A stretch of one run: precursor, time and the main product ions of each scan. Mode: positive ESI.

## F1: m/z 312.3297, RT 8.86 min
88.077 (131), 105.037 (262), 149.061 (467), 310.318 (34), 312.331 (999)

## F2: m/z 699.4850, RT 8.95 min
117.095 (20), 337.110 (35), 697.468 (25), 699.485 (999)

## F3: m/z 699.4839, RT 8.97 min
108.093 (10), 117.092 (16), 175.131 (13), 233.176 (16), 337.107 (29), 459.337 (15), 697.473 (17), 699.485 (999)

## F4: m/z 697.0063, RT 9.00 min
81.033 (600), 115.077 (470), 117.090 (488), 157.100 (547), 175.136 (518), 337.104 (850), 447.301 (999), 563.383 (505), 564.382 (452), 621.425 (636), 679.462 (600), 693.470 (505), 695.491 (738)

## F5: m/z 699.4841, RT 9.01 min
99.083 (7), 115.077 (9), 117.093 (21), 157.106 (7), 175.136 (14), 186.125 (10), 233.173 (11), 331.210 (7), 337.112 (11), 349.184 (7), 384.329 (7), 389.253 (16), 447.294 (16), 505.340 (12), 563.375 (9), 621.428 (12), 679.463 (6), 697.468 (8), 697.521 (8), 699.484 (999)

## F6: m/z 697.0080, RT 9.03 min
117.093 (317), 157.104 (313), 233.176 (307), 337.109 (827), 384.330 (999), 389.255 (427), 401.355 (355), 447.294 (331), 505.344 (479), 621.424 (489), 665.605 (348), 693.479 (651), 694.456 (286), 695.503 (344)

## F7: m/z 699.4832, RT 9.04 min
105.071 (9), 115.076 (11), 157.123 (10), 337.109 (11), 355.305 (20), 384.331 (237), 385.333 (50), 386.335 (13), 389.262 (11), 401.356 (149), 402.360 (13), 447.297 (16), 505.349 (11), 563.393 (9), 621.424 (15), 665.527 (9), 665.604 (82), 666.607 (38), 667.617 (9), 679.459 (12), 699.484 (999)

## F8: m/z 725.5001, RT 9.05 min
679.469 (61), 723.392 (54), 723.608 (999), 725.502 (654)

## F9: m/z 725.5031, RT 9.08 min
117.092 (94), 175.142 (79), 723.392 (103), 723.611 (827), 725.504 (999)

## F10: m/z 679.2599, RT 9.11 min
99.081 (20), 100.112 (26), 115.078 (27), 117.093 (22), 337.109 (410), 338.111 (81), 364.361 (39), 365.139 (999), 366.143 (217), 381.390 (182), 382.388 (34), 645.636 (203), 646.646 (66), 677.401 (23), 677.457 (34)

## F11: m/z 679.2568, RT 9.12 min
117.096 (28), 175.134 (23), 337.108 (455), 338.113 (91), 364.361 (21), 365.140 (999), 366.141 (283), 367.144 (30), 381.389 (151), 382.389 (24), 645.635 (179), 646.633 (36), 663.639 (24), 677.443 (37)

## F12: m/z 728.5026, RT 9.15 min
117.091 (20), 337.111 (18), 447.299 (20), 563.391 (17), 724.973 (23), 725.509 (263), 725.840 (364), 726.170 (213), 726.508 (111), 726.586 (18), 726.847 (34), 728.508 (999)

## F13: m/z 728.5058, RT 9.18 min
99.082 (8), 117.095 (7), 157.106 (10), 175.136 (15), 186.121 (14), 222.011 (7), 313.202 (7), 337.111 (9), 389.256 (22), 447.290 (12), 448.301 (8), 505.339 (17), 563.393 (16), 621.426 (7), 725.502 (123), 725.752 (8), 725.835 (131), 726.174 (109), 726.504 (45), 726.836 (29), 728.504 (999)

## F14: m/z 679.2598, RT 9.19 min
108.088 (28), 337.109 (617), 338.107 (107), 339.114 (35), 364.361 (38), 365.011 (23), 365.141 (999), 366.143 (286), 367.152 (25), 381.387 (146), 382.391 (41), 397.377 (24), 645.635 (139), 646.638 (36), 677.411 (28)

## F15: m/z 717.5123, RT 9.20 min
115.075 (159), 117.092 (696), 157.104 (356), 175.135 (597), 186.127 (294), 233.176 (240), 313.204 (252), 331.213 (312), 371.243 (195), 389.252 (560), 390.260 (210), 409.270 (184), 438.292 (225), 447.299 (999), 448.304 (225), 487.325 (151), 503.328 (158), 505.340 (643), 506.349 (213), 561.364 (176), 563.382 (636), 564.390 (149), 603.413 (153), 619.410 (183), 621.424 (446), 622.431 (273), 679.468 (422), 680.467 (228)

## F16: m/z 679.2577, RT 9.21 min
337.037 (22), 337.109 (370), 338.113 (96), 364.367 (26), 365.062 (24), 365.140 (999), 366.142 (211), 381.388 (62), 382.386 (38), 645.636 (67), 646.643 (37), 677.413 (47)

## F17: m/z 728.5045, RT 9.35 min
117.094 (63), 137.106 (72), 337.113 (85), 725.505 (987), 725.839 (999), 726.169 (889), 726.405 (59), 726.506 (447), 726.844 (140), 727.000 (62), 728.503 (973)

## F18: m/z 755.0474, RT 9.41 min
117.094 (999), 157.106 (350), 175.134 (646), 186.124 (266), 389.256 (450), 447.298 (392), 505.336 (800), 563.377 (625), 621.430 (374), 737.503 (444)

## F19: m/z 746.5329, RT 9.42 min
99.083 (200), 115.078 (599), 117.092 (922), 157.126 (177), 175.135 (644), 186.126 (231), 233.177 (301), 313.203 (276), 331.210 (337), 371.246 (212), 387.235 (185), 389.255 (999), 429.285 (166), 445.276 (315), 447.297 (991), 448.302 (245), 503.326 (193), 505.338 (778), 506.342 (351), 561.365 (215), 563.379 (734), 564.384 (240), 621.425 (610), 622.432 (251), 679.468 (630), 680.465 (184), 737.509 (294), 744.848 (318)

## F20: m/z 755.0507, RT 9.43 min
117.089 (349), 118.093 (408), 175.137 (591), 331.211 (328), 337.107 (370), 389.256 (263), 447.299 (290), 505.344 (999), 506.345 (342), 561.368 (277), 563.387 (508), 621.428 (515), 679.482 (373), 737.500 (404)

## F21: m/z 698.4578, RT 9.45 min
101.066 (53), 190.904 (53), 337.110 (84), 384.332 (71), 675.463 (56), 675.965 (58), 698.457 (999)

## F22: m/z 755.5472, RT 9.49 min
115.074 (615), 175.139 (608), 233.175 (704), 337.109 (999), 389.266 (493), 447.291 (960), 505.337 (884), 621.421 (858)

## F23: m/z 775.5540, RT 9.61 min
99.082 (195), 115.076 (276), 117.093 (895), 157.105 (431), 175.134 (602), 186.125 (487), 215.147 (185), 233.178 (422), 255.160 (195), 313.199 (297), 331.211 (308), 371.243 (218), 387.239 (227), 389.253 (867), 445.277 (272), 447.299 (999), 448.299 (233), 505.340 (855), 506.349 (229), 561.365 (266), 563.379 (808), 564.387 (251), 619.410 (170), 621.423 (591), 679.468 (371), 680.461 (207), 737.514 (447), 738.512 (184)

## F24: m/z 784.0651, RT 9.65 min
115.075 (664), 117.091 (789), 175.131 (950), 186.127 (678), 233.178 (552), 331.203 (545), 337.107 (594), 389.252 (964), 447.292 (999), 505.340 (719), 563.375 (726), 679.471 (636), 725.503 (622), 725.858 (566), 726.199 (719), 737.505 (664)

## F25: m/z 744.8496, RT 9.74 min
737.519 (45), 744.850 (999)

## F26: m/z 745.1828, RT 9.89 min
117.094 (30), 175.135 (31), 409.265 (32), 525.358 (31), 737.501 (40), 745.184 (999)

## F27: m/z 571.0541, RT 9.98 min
203.095 (54), 233.122 (60), 249.069 (56), 571.057 (999)

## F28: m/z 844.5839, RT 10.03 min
175.132 (21), 337.108 (25), 338.106 (22), 389.252 (20), 505.337 (23), 621.422 (23), 679.463 (15), 738.488 (15), 795.534 (17), 844.585 (999)

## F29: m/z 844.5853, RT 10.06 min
175.134 (26), 313.203 (22), 337.114 (26), 447.292 (20), 621.412 (26), 844.587 (999)

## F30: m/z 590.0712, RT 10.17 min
233.107 (34), 261.132 (31), 447.304 (32), 559.023 (39), 590.069 (999)

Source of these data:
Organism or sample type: Homo sapiens
Instrument: maXis
Preparation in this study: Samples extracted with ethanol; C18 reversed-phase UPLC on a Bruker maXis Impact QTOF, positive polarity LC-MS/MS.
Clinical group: healthy late preterm infant
Material: skin swab
Method: C18 RP-UPLC maXis Impact positive mode
Keywords: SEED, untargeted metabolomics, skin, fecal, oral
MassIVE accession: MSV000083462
